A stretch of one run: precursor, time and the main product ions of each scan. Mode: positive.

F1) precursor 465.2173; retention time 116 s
119.0851, 10; 131.0866, 10
143.0856, 3; 145.1021, 5
149.0507, 4; 165.0447, 5
167.0604, 4; 197.0728, 15
205.1012, 4; 207.1175, 5
213.0497, 2; 220.1245, 49
222.1415, 5; 223.1465, 9
225.0668, 9; 235.1464, 100
236.1538, 5; 237.1647, 28
240.2373, 2; 259.0158, 3
281.1078, 18; 299.1188, 7
313.1357, 7; 331.1443, 62
465.2190, 43

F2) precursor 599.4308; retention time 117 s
184.0724, 4; 219.1749, 4
319.1929, 100; 337.2027, 21
364.1852, 4; 435.1735, 3
470.2257, 3; 510.3502, 2
512.3633, 10; 526.2854, 6
529.3268, 3; 599.4329, 74

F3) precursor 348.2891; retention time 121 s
67.0562, 4; 81.0688, 3
93.0723, 3; 95.0885, 3
97.1000, 8; 98.9850, 5
113.0583, 7; 113.0972, 6
121.1016, 4; 139.1101, 9
147.1198, 7; 161.1295, 7
165.1280, 5; 167.1079, 3
175.1526, 9; 183.1408, 5
185.1210, 11; 193.1199, 3
220.1201, 10; 235.1440, 24
277.2139, 12; 295.2259, 100
313.2385, 9; 313.2715, 27
330.9969, 4; 331.2502, 45
331.2685, 21; 348.2925, 85

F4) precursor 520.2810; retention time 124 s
83.0502, 2; 104.1090, 4
171.1156, 4; 184.0721, 16
227.0475, 4; 283.1081, 3
313.1190, 24; 369.1795, 4
433.1526, 5; 447.1921, 42
502.3273, 3; 503.2535, 100
520.2790, 12

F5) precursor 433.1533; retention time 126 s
57.0712, 3; 83.0495, 1
141.0693, 1; 147.0197, 2
147.1156, 5; 159.0796, 3
175.0228, 1; 193.0411, 1
197.1323, 1; 205.0405, 2
213.1629, 2; 215.1412, 7
223.0506, 15; 241.0591, 1
243.1727, 3; 244.9957, 5
271.2049, 11; 279.1131, 15
281.1281, 1; 297.1216, 1
321.0274, 19; 335.1756, 24
377.0905, 34; 416.2172, 1
433.1519, 100

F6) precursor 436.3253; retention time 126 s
71.0853, 3; 95.0837, 2
97.0283, 2; 109.0251, 3
127.0363, 7; 145.0490, 8
149.0209, 4; 239.2350, 18
274.2145, 2; 365.2669, 3
380.1003, 4; 383.2805, 41
401.2868, 100; 436.3261, 33

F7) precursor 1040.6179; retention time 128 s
508.3755, 8; 509.3774, 11
510.3529, 100; 533.2739, 3
534.2815, 2; 1040.6243, 24

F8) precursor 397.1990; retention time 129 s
89.0587, 2; 101.0564, 1
107.0871, 1; 111.0494, 3
117.0701, 1; 119.0845, 53
129.0529, 3; 133.0603, 6
135.0829, 2; 149.0215, 8
150.0227, 4; 173.0942, 2
196.1263, 3; 197.1242, 3
199.1164, 2; 207.0988, 1
231.0793, 7; 247.1361, 2
256.9666, 2; 263.1286, 14
267.1699, 2; 279.2120, 2
287.1329, 2; 296.1937, 6
352.3191, 4; 356.2191, 5
380.3334, 4; 397.1979, 100

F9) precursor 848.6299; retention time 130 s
133.0844, 2; 184.0697, 4
377.0842, 1; 433.1516, 1
510.7776, 1; 524.3560, 1
531.2814, 1; 546.3552, 1
562.3191, 2; 564.3367, 1
569.2259, 4; 569.2711, 1
591.3524, 1; 635.3759, 10
690.3589, 1; 712.4553, 2
794.5139, 1; 795.5093, 3
795.5368, 2; 812.5320, 5
813.5273, 1; 818.5479, 1
830.4764, 1; 830.5392, 15
830.5853, 3; 831.6371, 1
845.8795, 2; 848.6281, 100

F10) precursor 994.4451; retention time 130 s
321.0257, 3; 335.1783, 3
377.0898, 21; 433.1525, 100
464.3095, 3; 489.2141, 96
506.2381, 39; 865.2956, 23
921.3624, 17; 977.4285, 24
994.4506, 49

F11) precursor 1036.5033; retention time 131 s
119.0847, 4; 307.1158, 2
397.1996, 6; 411.1796, 3
531.2729, 100; 547.2728, 2
548.2999, 43; 1036.5081, 24

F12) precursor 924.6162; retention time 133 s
195.1206, 29; 377.3246, 56
394.3513, 100; 531.2693, 6
546.3524, 9; 548.3009, 3
864.3858, 2; 924.6095, 18

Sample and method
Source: Rattus norvegicus
Treatment: ad libitum feeding
Material: plasma
Genotype: high capacity runner
Feeding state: Fed
Method: reversed phase LC-QTOF
Time: 52 weeks of diet
Dataset: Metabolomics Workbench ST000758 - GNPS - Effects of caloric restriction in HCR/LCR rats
